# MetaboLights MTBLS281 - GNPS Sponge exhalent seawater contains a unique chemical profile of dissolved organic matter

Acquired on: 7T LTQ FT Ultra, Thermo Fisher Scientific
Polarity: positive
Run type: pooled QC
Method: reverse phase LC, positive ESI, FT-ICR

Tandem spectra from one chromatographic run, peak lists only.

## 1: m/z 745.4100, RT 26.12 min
mz|Relative
276.250|11.6
330.999|23.7
358.889|14.7
373.046|13.5
402.670|13.1
425.275|36.9
441.420|24.6
447.087|28.9
452.257|13.0
453.314|12.8
456.236|13.1
538.012|11.9
551.414|12.1
571.094|12.1
573.241|12.8
616.937|19.5
630.483|22.9
647.325|11.4
700.171|11.1
701.578|22.9
709.036|15.3
727.411|100.0

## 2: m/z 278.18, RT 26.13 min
mz|Relative
178.127|5.8
194.112|5.8
206.130|5.9
216.134|7.0
218.190|17.9
219.042|22.3
220.027|6.9
220.944|6.6
221.977|12.2
232.091|30.5
233.127|8.2
234.070|9.2
234.921|16.8
236.096|14.6
237.156|7.0
242.191|6.2
246.089|7.0
249.061|6.4
250.079|18.0
251.145|9.1
260.091|100.0
261.224|22.2

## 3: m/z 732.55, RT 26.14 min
mz|Relative
315.230|10.8
326.328|15.4
367.285|14.7
380.136|13.4
399.136|22.5
449.948|11.6
454.344|17.7
464.144|11.0
496.392|11.8
529.198|33.9
562.238|11.4
581.388|16.6
587.475|14.5
604.409|12.0
616.429|19.6
657.020|13.6
679.346|10.0
687.500|23.1
688.413|31.6
695.916|12.6
714.319|100.0
715.269|28.3

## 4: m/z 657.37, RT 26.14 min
mz|Relative
320.147|11.0
324.352|9.5
344.048|10.2
377.934|13.8
399.261|12.2
447.199|8.4
453.262|9.6
458.286|8.3
463.299|9.0
482.313|13.4
495.324|10.7
497.433|12.5
553.149|8.9
569.495|15.9
589.609|14.4
599.077|16.1
611.236|26.0
613.048|35.1
614.322|27.4
638.204|18.3
639.330|100.0
640.337|20.6

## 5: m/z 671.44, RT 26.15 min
mz|Relative
302.751|20.8
355.165|13.5
365.054|14.0
398.205|14.1
401.210|14.4
415.134|13.1
445.496|17.5
509.277|38.0
522.127|21.2
535.084|21.3
543.279|20.4
551.209|14.2
552.459|13.1
561.485|23.1
607.540|17.7
613.314|37.2
627.149|31.4
635.477|26.4
644.342|14.2
652.596|15.1
653.199|100.0
654.373|44.1

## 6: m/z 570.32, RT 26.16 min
mz|Relative
317.242|14.9
341.213|9.9
370.801|10.0
423.274|10.6
447.206|13.3
457.239|16.6
488.370|21.0
501.923|12.4
509.094|16.9
512.036|9.6
514.882|11.0
518.839|10.3
524.208|28.7
525.064|22.5
526.182|29.9
527.289|17.6
535.032|10.4
541.242|10.1
542.298|12.0
551.338|43.2
552.327|100.0
553.189|48.7

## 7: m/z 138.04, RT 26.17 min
mz|Relative
95.035|24.7
95.976|100.0
97.046|69.4
107.954|13.2
109.941|88.5
119.996|39.3
121.021|15.2
122.996|36.8

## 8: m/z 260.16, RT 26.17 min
mz|Relative
148.047|6.7
187.016|14.1
200.065|25.3
201.088|15.4
201.997|11.5
203.206|12.5
204.095|17.8
214.128|16.4
215.144|15.7
216.033|29.5
216.962|21.0
218.042|15.7
227.124|6.5
229.086|14.0
230.002|12.3
231.108|15.5
232.149|29.9
241.126|19.9
242.068|100.0
242.968|22.2
244.249|10.5
245.133|18.3

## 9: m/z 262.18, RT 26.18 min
mz|Relative
175.029|6.7
176.187|6.4
189.024|8.8
190.125|13.0
191.134|7.4
192.172|4.8
202.164|8.7
203.165|9.5
204.235|8.2
205.159|7.9
216.274|15.0
217.053|6.7
218.112|9.4
219.084|8.2
220.212|14.8
226.250|6.2
230.265|5.4
232.173|4.8
234.198|12.1
244.041|100.0
245.155|26.8
246.992|5.8

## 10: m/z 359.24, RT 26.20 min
mz|Relative
200.037|9.1
286.156|10.6
288.283|11.6
298.156|10.3
299.214|14.9
300.259|17.0
301.219|18.8
313.181|28.5
314.090|21.2
315.164|25.4
316.225|10.0
317.168|15.1
323.246|13.1
329.074|13.3
330.327|9.0
331.233|27.9
332.347|14.1
340.157|26.8
341.224|100.0
342.288|61.3
343.190|24.0
344.324|8.9

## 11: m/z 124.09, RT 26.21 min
mz|Relative
55.973|7.9
81.116|4.3
82.910|100.0
95.930|40.3

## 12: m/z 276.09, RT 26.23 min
mz|Relative
164.150|7.4
177.141|7.3
190.153|10.6
202.026|12.8
204.223|7.3
206.229|8.4
215.076|9.2
216.074|26.4
217.033|17.7
218.086|12.6
229.010|9.0
230.075|21.7
231.026|13.2
232.079|22.8
234.126|13.9
244.104|10.3
246.066|14.3
247.105|8.0
248.069|21.0
257.120|17.7
258.067|100.0
259.075|20.1

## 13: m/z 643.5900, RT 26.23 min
mz|Relative
305.186|8.5
339.671|8.9
353.356|10.2
372.235|9.2
391.253|14.1
399.063|9.0
405.063|9.1
416.159|8.0
474.350|9.4
530.464|9.5
541.166|11.8
575.138|16.1
579.086|14.7
581.002|10.7
584.150|16.1
585.006|8.2
587.328|13.9
597.973|9.7
599.208|34.1
599.849|16.6
625.292|100.0
626.277|42.0

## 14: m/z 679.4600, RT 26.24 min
mz|Relative
357.329|20.4
375.376|17.6
377.370|19.0
413.115|13.1
415.353|22.1
431.313|18.5
453.246|17.2
493.350|16.6
505.300|21.4
519.388|18.1
559.189|21.0
593.325|14.9
603.374|14.0
619.355|32.0
620.357|13.1
621.526|20.2
633.378|25.7
636.221|37.4
643.137|16.6
651.422|26.6
660.709|28.4
661.494|100.0

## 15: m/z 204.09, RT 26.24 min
mz|Relative
122.100|7.7
125.931|53.6
134.087|8.4
135.126|5.6
137.957|8.2
144.013|5.3
148.131|5.8
160.027|4.4
161.170|4.4
162.131|13.7
167.887|25.8
174.833|5.9
176.147|20.6
185.920|100.0
187.155|9.1
189.134|15.9

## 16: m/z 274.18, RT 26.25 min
mz|Relative
174.165|8.9
186.091|7.8
187.093|12.3
201.062|8.4
202.070|11.7
204.253|8.7
212.243|8.4
214.194|13.4
215.049|19.6
216.132|8.8
228.099|23.2
229.166|7.9
230.047|21.1
230.965|9.2
232.067|15.2
244.049|7.2
245.131|10.1
246.089|26.7
246.994|8.7
256.082|100.0
257.089|29.4
259.183|13.4

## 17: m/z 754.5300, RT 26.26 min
mz|Relative
220.867|6.3
278.146|6.1
311.298|11.1
364.203|6.1
411.436|10.4
462.338|9.1
464.490|7.8
469.911|8.3
488.390|12.7
537.433|6.7
546.302|7.8
567.146|10.6
571.535|7.5
594.392|6.5
627.061|9.6
681.389|14.9
694.265|47.1
695.333|100.0
695.939|13.6
716.403|18.4
726.259|12.5
736.304|36.4

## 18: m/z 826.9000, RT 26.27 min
mz|Relative
386.397|24.2
394.154|25.8
424.159|28.0
428.153|23.7
434.429|21.5
452.478|19.0
459.267|48.8
520.406|25.4
529.167|37.7
551.182|19.9
588.236|20.5
620.047|21.1
687.493|18.1
697.315|24.6
699.562|23.0
740.768|19.7
754.530|41.0
771.590|37.3
782.501|49.4
808.011|32.4
808.550|80.5
809.524|100.0

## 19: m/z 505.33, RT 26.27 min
mz|Relative
331.258|9.9
332.139|6.7
344.998|6.5
351.288|6.6
359.103|10.3
363.335|7.0
388.103|7.3
407.175|10.1
411.219|6.5
423.315|7.6
436.726|8.5
443.352|8.6
445.207|20.4
447.445|15.1
459.211|15.3
460.298|10.1
461.172|35.8
462.418|15.8
469.328|9.4
475.218|9.3
487.158|100.0
488.212|25.7

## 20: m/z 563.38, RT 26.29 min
mz|Relative
271.069|14.3
387.309|19.8
417.194|14.7
435.999|17.1
443.014|20.0
445.083|19.9
447.014|12.9
475.354|18.6
491.008|13.8
501.380|28.9
502.169|32.7
503.095|33.8
505.251|47.4
517.088|26.5
518.201|17.7
519.212|70.0
520.356|50.1
527.281|20.2
531.274|14.3
535.325|14.2
545.177|100.0
546.293|65.1

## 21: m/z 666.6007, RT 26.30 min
mz|Relative
260.023|13.7
336.108|16.4
392.425|14.1
415.975|16.8
418.220|13.5
449.263|23.9
476.989|15.4
504.342|13.5
547.373|15.9
564.808|13.3
584.018|12.8
604.197|26.9
609.217|21.0
610.343|13.1
619.963|35.2
620.468|15.3
622.192|28.7
623.265|28.9
625.475|22.0
630.258|26.4
648.191|100.0
649.265|65.4

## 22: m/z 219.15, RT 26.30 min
mz|Relative
127.073|6.1
136.928|5.2
146.148|6.5
147.112|10.6
147.966|7.1
149.116|6.2
159.074|8.7
161.095|9.7
162.143|15.8
163.082|6.5
172.919|5.3
174.218|15.6
176.095|11.6
177.050|19.5
187.121|5.8
188.020|6.4
189.058|52.1
191.086|25.7
201.033|62.7
201.959|33.0
203.172|100.0
204.038|10.2

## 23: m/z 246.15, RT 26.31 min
mz|Relative
150.085|8.1
163.030|10.8
172.093|7.4
174.034|11.2
176.149|6.9
187.147|17.6
188.105|15.5
190.125|12.1
200.056|35.1
200.936|12.1
202.033|22.1
203.044|22.4
204.152|35.9
214.235|6.7
215.108|20.7
216.086|16.4
217.106|14.3
218.059|34.5
227.074|7.7
228.106|100.0
229.205|32.3
231.170|19.7

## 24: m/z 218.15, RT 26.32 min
mz|Relative
109.025|6.6
125.863|22.9
147.015|6.7
148.045|7.3
158.047|11.8
159.129|18.0
160.151|16.8
161.168|12.9
162.192|14.0
167.957|23.8
171.964|16.0
174.018|20.9
175.053|18.9
176.038|30.6
177.055|8.5
186.014|9.3
188.064|17.6
189.214|18.6
190.063|59.7
200.051|100.0
201.052|22.7
203.102|23.4

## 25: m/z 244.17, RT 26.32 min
mz|Relative
157.141|8.4
161.026|11.5
170.077|7.3
173.792|7.8
184.039|10.2
185.225|11.2
188.070|18.9
189.156|8.3
190.227|9.0
198.073|18.5
199.068|11.5
200.043|37.9
201.020|26.3
202.063|36.6
203.147|19.4
212.078|14.3
214.186|8.1
216.146|66.7
217.211|14.4
226.163|100.0
227.161|34.9
229.183|23.4

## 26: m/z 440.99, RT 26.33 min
mz|Relative
258.210|6.9
295.240|5.8
360.841|6.8
369.241|6.2
378.280|11.8
379.254|10.9
380.170|11.7
381.122|15.4
382.221|5.8
394.212|16.6
395.177|22.9
396.173|21.3
397.280|45.1
398.155|10.9
404.458|8.5
405.224|8.6
412.241|17.7
413.263|16.0
422.180|73.3
423.180|100.0
424.082|8.9
425.165|6.0

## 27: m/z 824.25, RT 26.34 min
mz|Relative
349.199|55.2
415.046|34.1
486.305|40.9
493.108|55.6
537.101|40.7
544.224|55.8
551.400|34.3
579.264|34.0
581.416|34.6
590.743|48.4
615.508|100.0
661.906|51.2
682.133|36.3
696.184|35.0
706.348|39.3
729.972|88.6
764.115|39.4
779.687|38.1
780.558|62.8
805.563|98.7
806.331|74.3
807.250|51.5

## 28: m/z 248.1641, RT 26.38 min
mz|Relative
161.939|6.6
164.072|7.5
175.134|6.8
178.201|6.7
180.179|7.2
187.977|9.9
189.129|12.1
190.153|13.0
192.097|10.9
202.082|15.1
203.064|16.9
204.014|9.6
205.217|15.6
206.108|25.9
212.198|8.4
215.994|8.5
219.213|7.2
220.158|24.1
229.124|8.1
230.110|100.0
231.125|17.0
233.087|6.4

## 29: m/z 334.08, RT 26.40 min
mz|Relative
260.218|12.9
272.032|21.8
274.201|13.2
275.148|12.7
287.099|19.5
288.087|39.9
289.147|25.5
290.146|25.5
305.220|27.1
306.212|25.3
315.123|60.0
316.104|100.0
317.094|16.5

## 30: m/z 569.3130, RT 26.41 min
mz|Relative
383.330|7.9
406.168|10.8
413.359|8.1
437.461|8.9
440.060|8.7
455.373|8.3
469.037|8.0
481.418|9.3
507.328|9.4
508.059|8.0
522.704|13.7
523.374|9.0
524.343|11.6
525.135|32.9
526.367|12.8
533.134|13.3
534.219|13.0
541.297|9.3
542.288|9.7
550.195|18.7
551.146|100.0
552.149|18.3

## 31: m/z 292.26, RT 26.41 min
mz|Relative
135.959|5.1
192.063|5.7
204.154|6.3
206.139|7.4
219.143|94.8
222.096|7.8
230.268|7.6
232.049|10.1
233.166|16.2
234.205|7.9
236.185|5.9
246.229|19.9
247.089|20.0
248.052|18.9
249.230|8.8
250.070|9.8
256.183|10.1
260.205|6.3
261.937|5.7
264.130|13.5
274.019|100.0
275.137|32.7

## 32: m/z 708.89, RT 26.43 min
mz|Relative
389.098|17.9
402.085|13.3
403.224|18.4
475.178|15.4
522.474|11.7
542.208|15.4
563.137|24.0
588.094|12.1
607.280|14.1
613.506|12.0
615.338|17.4
637.483|22.1
649.166|19.2
651.128|22.6
663.358|42.2
664.965|18.6
667.597|12.3
673.189|12.2
673.698|12.2
681.510|14.1
690.405|44.6
691.232|100.0

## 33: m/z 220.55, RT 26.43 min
mz|Relative
134.072|12.7
147.022|9.7
160.093|10.5
161.115|11.0
162.179|10.1
163.034|14.6
164.012|13.7
174.079|11.4
175.066|19.0
175.977|27.8
177.151|21.1
178.086|27.4
179.174|29.7
190.099|9.0
191.068|16.8
192.144|20.5
193.108|16.8
202.037|91.3
203.112|100.0
204.097|30.6
204.961|15.7
206.159|8.9

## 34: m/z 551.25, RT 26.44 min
mz|Relative
388.990|13.0
391.392|9.5
405.179|17.0
423.209|9.6
424.352|11.0
431.232|10.8
436.403|10.1
470.916|9.9
489.339|11.5
490.244|10.4
491.047|23.3
492.246|15.4
493.081|10.1
494.379|9.4
505.139|14.5
506.223|23.5
507.255|23.3
515.407|20.9
523.388|11.9
532.277|45.0
533.262|100.0
534.191|50.1

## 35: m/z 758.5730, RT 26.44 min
mz|Relative
311.196|10.4
319.378|9.6
401.329|10.1
456.113|8.9
521.252|12.3
531.342|9.1
551.760|11.2
613.342|24.0
639.603|33.7
677.479|16.7
679.343|9.0
691.061|10.7
699.245|11.4
700.144|9.0
700.658|13.4
701.382|36.9
715.070|11.8
723.313|19.8
726.714|14.7
731.467|14.5
741.212|100.0
742.305|40.1

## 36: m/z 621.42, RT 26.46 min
mz|Relative
329.126|18.1
404.234|23.9
457.085|29.3
461.083|29.8
492.106|15.7
503.272|16.5
509.551|19.1
549.352|18.8
553.007|31.1
561.052|24.0
563.391|68.4
575.489|18.2
576.713|21.4
577.469|47.6
578.136|37.7
585.391|24.9
586.740|27.2
590.295|15.7
593.345|21.3
603.243|100.0
604.299|78.7
612.499|18.8

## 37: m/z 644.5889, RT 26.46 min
mz|Relative
336.299|16.2
421.512|16.1
503.217|13.4
517.359|11.4
527.911|11.5
534.726|12.0
541.307|13.3
542.358|12.3
550.179|15.4
559.428|11.5
560.477|20.1
561.317|12.7
581.233|11.5
587.189|12.2
598.026|26.4
600.128|22.2
601.234|31.0
609.160|40.6
614.218|15.8
617.183|15.0
626.191|100.0
627.283|82.9

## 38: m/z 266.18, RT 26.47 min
mz|Relative
154.088|6.1
164.051|5.3
165.012|5.8
166.060|5.7
170.037|5.4
178.182|14.7
192.127|7.6
194.121|11.8
206.083|27.2
207.248|9.1
208.074|10.7
220.061|21.3
221.215|8.4
222.125|17.7
224.126|14.9
230.139|6.6
236.273|8.5
238.050|20.0
248.093|100.0
249.087|23.2
251.123|14.4
252.043|5.7

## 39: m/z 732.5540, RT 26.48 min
mz|Relative
333.257|29.0
368.209|21.2
384.078|29.5
386.227|22.8
394.307|21.4
410.219|21.5
413.345|29.1
439.395|32.1
444.272|23.6
476.145|21.1
494.062|34.0
605.686|39.4
612.297|21.8
618.396|22.8
642.713|21.7
664.168|32.6
674.662|26.1
688.282|72.7
694.279|21.9
696.321|55.9
714.134|100.0
715.332|94.5

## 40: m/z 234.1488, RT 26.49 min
mz|Relative
134.087|5.7
150.129|7.2
160.117|6.7
161.199|6.6
164.170|5.5
174.155|16.8
175.145|19.8
176.025|13.4
177.167|7.4
178.026|7.1
188.094|13.5
189.118|9.2
190.085|25.1
191.044|14.1
192.061|19.6
198.057|6.1
199.054|5.7
202.245|6.9
206.151|23.8
216.055|100.0
217.028|10.7
219.053|14.4

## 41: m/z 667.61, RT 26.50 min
mz|Relative
375.222|22.9
389.216|19.7
437.326|21.6
473.363|24.3
477.510|23.7
535.069|21.3
539.457|23.0
567.217|25.0
582.288|19.6
587.045|22.8
593.138|20.9
595.514|40.4
603.503|22.9
605.368|25.7
607.939|20.1
609.584|35.4
623.285|82.9
632.351|30.7
649.141|100.0
649.674|25.4
650.207|58.6
650.961|27.0

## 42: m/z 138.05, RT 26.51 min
mz|Relative
68.993|2.5
81.872|1.3
96.000|19.2
97.050|12.3
108.126|2.4
109.942|27.0
119.836|2.2
121.139|4.0
138.054|100.0

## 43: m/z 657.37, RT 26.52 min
mz|Relative
227.203|7.5
289.306|8.5
333.086|8.2
344.328|7.7
434.853|8.8
481.298|13.8
499.368|6.9
525.234|11.8
527.232|9.5
536.881|8.0
595.366|9.5
596.308|6.9
598.435|8.7
611.056|19.8
612.315|8.3
613.335|49.2
614.283|9.4
621.068|11.9
629.531|21.3
638.360|13.8
639.262|100.0
640.225|27.5

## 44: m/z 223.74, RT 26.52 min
mz|Relative
123.059|6.1
135.075|8.3
137.118|13.7
150.073|15.3
159.145|7.2
163.125|27.9
164.129|32.7
165.018|27.8
166.042|11.1
168.011|12.2
176.894|24.1
178.131|24.9
179.058|24.5
180.111|16.6
180.932|15.5
182.151|25.9
182.915|18.5
194.949|19.1
196.036|24.4
205.035|86.1
206.082|100.0
207.178|22.2

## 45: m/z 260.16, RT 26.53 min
mz|Relative
174.102|17.2
185.977|17.4
187.229|11.3
188.123|14.6
200.082|45.3
201.122|20.7
202.176|16.3
204.079|13.3
214.241|39.0
215.065|21.8
216.099|32.3
217.172|34.9
218.051|30.4
218.988|14.6
229.168|22.4
231.166|20.9
232.075|46.6
241.110|20.2
242.038|100.0
243.035|38.5
244.143|20.1
245.121|26.8

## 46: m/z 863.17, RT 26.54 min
mz|Relative
367.245|17.9
395.279|14.1
455.133|26.6
467.446|23.6
540.346|18.8
549.065|13.3
565.421|13.4
617.195|20.6
668.297|16.5
710.797|16.2
725.413|17.3
764.831|15.3
795.253|12.7
799.279|11.3
800.648|12.8
802.429|12.6
816.900|21.7
818.262|16.5
819.373|14.1
835.362|31.3
844.174|100.0
844.875|28.6

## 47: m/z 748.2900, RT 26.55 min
mz|Relative
364.357|19.3
468.195|17.7
483.380|20.1
511.329|17.6
517.539|20.8
530.550|16.9
531.404|21.2
579.332|19.8
604.124|32.5
611.613|18.7
668.319|16.1
690.588|14.4
702.461|20.2
703.267|36.9
703.996|45.5
705.447|30.3
708.792|16.6
715.719|14.9
720.109|14.6
729.307|20.2
730.023|100.0
730.814|27.5

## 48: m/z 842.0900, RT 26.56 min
mz|Relative
371.257|55.1
396.057|28.2
423.470|29.1
446.270|21.0
470.167|23.4
490.243|46.1
493.207|50.2
504.895|22.4
507.270|25.3
531.383|21.9
536.060|35.4
539.295|21.6
567.591|25.2
570.589|24.9
589.131|40.7
660.564|23.6
681.359|31.0
728.335|22.3
771.179|22.6
781.485|41.6
823.484|100.0
824.071|30.9

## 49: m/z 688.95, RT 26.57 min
mz|Relative
334.001|31.0
355.332|24.5
385.232|23.9
395.987|24.0
433.275|19.2
439.121|21.3
445.071|28.5
457.286|22.0
560.303|22.4
561.368|21.6
609.223|21.9
627.303|22.9
628.352|29.8
629.224|24.3
644.406|24.7
645.352|38.3
653.294|20.7
656.418|20.7
661.374|44.8
670.307|87.7
671.409|100.0
672.350|19.6

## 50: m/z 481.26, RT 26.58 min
mz|Relative
315.176|9.7
354.309|10.5
371.064|11.6
413.247|11.7
417.186|9.0
421.174|17.8
422.279|12.9
423.172|17.5
434.774|16.0
436.233|18.7
437.057|31.0
438.282|13.4
439.149|11.6
445.246|13.5
448.983|11.7
451.081|19.3
452.348|12.4
453.097|19.7
454.046|9.5
462.276|55.3
463.164|100.0
464.111|49.4

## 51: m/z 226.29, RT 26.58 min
mz|Relative
85.986|6.7
125.139|7.7
139.158|8.8
152.144|8.7
153.948|7.2
157.942|10.6
159.011|23.2
166.118|20.3
167.164|7.9
168.116|9.7
180.069|37.0
181.224|6.3
182.189|21.2
185.020|9.0
196.986|7.9
198.143|37.2
199.234|24.6
204.792|5.7
208.073|100.0
209.084|66.2
211.106|35.1
212.032|9.1

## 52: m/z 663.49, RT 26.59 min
mz|Relative
389.259|9.0
405.150|14.0
433.110|13.7
473.454|9.2
499.193|14.6
543.360|15.9
544.226|15.2
551.397|31.4
561.325|11.3
581.409|9.5
603.351|48.2
605.347|13.8
607.175|100.0
616.915|10.4
619.323|24.6
620.309|38.9
627.079|19.1
631.274|10.4
635.252|12.2
645.141|83.7
646.279|19.3
647.266|15.2

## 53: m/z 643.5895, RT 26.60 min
mz|Relative
372.203|19.1
463.192|26.5
469.407|14.5
515.267|17.4
516.255|24.2
523.307|15.9
545.265|15.8
558.400|29.8
563.228|29.7
581.501|15.3
585.227|16.0
586.588|14.4
598.448|18.0
599.385|35.4
600.192|26.2
606.614|25.2
607.425|46.7
615.301|21.0
615.820|16.7
625.286|100.0
626.183|72.7
629.487|21.1

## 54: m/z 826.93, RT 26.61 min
mz|Relative
287.072|20.3
315.752|20.3
379.309|24.4
407.407|25.2
417.197|20.2
429.137|23.3
448.222|19.9
481.267|20.4
495.285|22.9
518.456|28.2
567.977|38.5
609.993|36.0
624.062|22.9
628.029|26.6
660.392|21.4
714.160|21.9
750.321|29.8
752.135|19.5
767.181|36.4
772.150|43.1
808.316|84.4
809.297|100.0

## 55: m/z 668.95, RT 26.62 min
mz|Relative
308.369|8.6
361.276|8.5
499.942|11.2
505.229|8.2
508.144|6.9
540.704|8.8
541.314|8.9
577.870|7.1
581.453|8.2
583.289|7.6
588.423|8.5
608.362|9.5
609.471|11.5
622.298|11.5
623.026|9.2
624.327|17.9
625.336|20.8
626.258|10.9
633.262|16.4
641.262|10.7
650.114|43.8
651.121|100.0

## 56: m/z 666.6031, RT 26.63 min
mz|Relative
237.280|17.4
321.217|16.9
337.159|17.9
399.213|16.8
500.028|19.7
505.208|17.5
507.312|21.7
547.376|20.7
602.216|33.1
603.274|41.1
604.284|21.7
607.286|56.2
608.371|47.4
609.228|21.9
621.156|24.4
622.475|44.9
623.376|41.7
624.190|31.6
630.219|24.4
642.928|17.1
648.350|69.0
649.165|100.0

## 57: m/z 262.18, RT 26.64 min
mz|Relative
180.140|4.5
188.107|4.5
189.078|6.8
190.063|11.0
191.991|5.5
202.089|13.2
203.028|7.1
204.177|9.3
206.261|4.4
216.117|10.4
217.051|10.3
218.170|14.9
219.134|8.7
220.206|13.7
221.064|5.5
230.227|6.1
232.106|6.6
234.096|19.8
235.235|4.7
244.123|100.0
245.072|18.5
247.175|9.0

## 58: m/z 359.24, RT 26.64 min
mz|Relative
198.936|6.7
236.955|8.9
246.121|7.0
281.921|7.5
288.100|9.5
296.933|11.4
299.155|15.8
300.152|16.3
301.114|11.4
313.058|10.0
314.128|14.2
315.084|28.9
316.155|17.1
317.041|7.7
323.221|10.5
327.163|7.0
331.115|17.8
332.174|7.5
339.318|9.5
340.172|11.1
341.190|100.0
342.128|47.6

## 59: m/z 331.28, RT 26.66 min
mz|Relative
271.169|4.1
271.976|8.4
273.259|4.4
285.155|9.6
286.094|6.6
287.141|8.7
288.093|8.1
295.233|6.7
303.119|7.2
304.222|5.5
313.178|100.0
314.141|17.3

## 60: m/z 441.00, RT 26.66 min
mz|Relative
294.992|13.8
310.187|9.5
328.297|10.8
366.291|9.8
372.169|8.1
378.253|12.5
379.244|13.7
380.170|15.3
381.106|16.3
382.317|16.8
394.155|13.9
395.201|22.1
396.209|12.5
397.222|20.0
398.082|24.7
399.031|7.3
404.306|7.6
405.210|16.9
413.087|37.3
422.238|82.1
423.135|100.0
424.062|11.5

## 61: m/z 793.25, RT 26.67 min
mz|Relative
406.935|23.8
432.240|34.3
445.217|44.6
447.333|33.6
449.339|39.6
467.389|34.3
471.060|25.9
485.309|27.0
521.168|45.2
545.164|26.4
560.282|36.8
561.166|22.9
571.185|73.9
624.189|49.0
639.003|28.2
700.948|25.1
721.452|36.4
730.379|36.8
751.474|31.1
765.280|32.1
774.560|71.2
775.283|100.0

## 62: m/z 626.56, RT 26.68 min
mz|Relative
303.121|14.6
334.281|15.8
369.177|35.2
373.186|28.0
422.084|15.4
479.433|14.4
481.323|23.3
498.285|32.5
507.478|28.3
521.413|13.4
551.777|22.2
552.519|12.0
563.110|19.7
565.311|13.5
567.014|17.7
569.286|21.4
581.486|16.7
582.232|21.9
583.100|19.4
607.871|38.2
608.398|63.4
609.252|100.0

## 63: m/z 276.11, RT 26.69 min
mz|Relative
150.089|6.7
176.896|6.6
190.135|8.0
212.195|6.8
216.056|12.9
217.130|8.0
217.937|9.0
220.110|7.2
230.054|31.3
231.209|6.4
232.099|18.5
233.059|11.9
234.167|10.4
240.204|8.3
244.162|8.5
245.161|12.4
246.262|9.9
247.093|8.6
248.266|12.1
257.050|12.6
258.125|100.0
259.196|23.6
